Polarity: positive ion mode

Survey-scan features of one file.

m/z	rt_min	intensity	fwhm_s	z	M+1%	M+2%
527.836	17.81	9.1e1	3	-	-	-
149.949	17.82	3.7e2	2	-	-	-
151.945	17.82	2.5e2	2	-	-	-
449.773	17.82	2.3e2	4	-	-	-
299.878	17.82	2.2e2	4	-	-	-
223.983	17.82	1.4e2	4	-	-	-
302.885	17.82	1.2e2	2	-	-	-
271.882	17.82	1.1e2	3	-	-	-
421.789	17.82	1.1e2	3	-	-	-
494.803	17.82	9.5e1	3	-	-	-
243.882	17.83	1.1e2	3	-	-	-
182.963	17.83	2.9e2	4	1	20	-
303.876	17.83	1.5e2	4	-	-	-
453.777	17.83	1.2e2	3	-	-	-
258.874	17.84	1.9e2	3	-	-	-
270.881	17.84	1.1e2	5	-	-	-
158.955	17.86	4.2e2	4	-	-	-
128.948	17.86	1.9e2	15	-	-	-
282.904	17.86	1.1e2	6	-	-	-
241.877	17.87	4.4e2	6	1	28	-
131.927	17.88	1.4e2	3	-	-	-
199.973	17.90	1.8e2	4	-	-	-
275.878	17.90	1.6e2	5	-	-	-
158.951	17.91	5.5e2	2	-	-	-
258.879	17.91	1.6e2	4	-	-	-
110.015	17.92	2.1e2	16	-	-	-
111.978	17.92	1.1e2	8	-	-	-
130.963	17.93	2.6e2	21	-	-	-
182.977	17.93	1.7e2	13	-	-	-
154.985	17.96	1.6e2	18	-	-	-
234.940	17.99	1.6e2	10	-	-	-
193.916	17.99	1.4e2	15	-	-	-
385.814	17.99	8.9e1	7	-	-	-
111.975	18.02	9.9e1	4	-	-	-
186.954	18.04	9.4e1	11	-	-	-
113.958	18.06	5.9e2	30	-	-	-
111.971	18.09	9.3e1	5	-	-	-
141.953	18.10	5.6e2	47	-	-	-
258.880	18.14	1.2e2	19	-	-	-
246.859	18.16	9.6e1	10	-	-	-
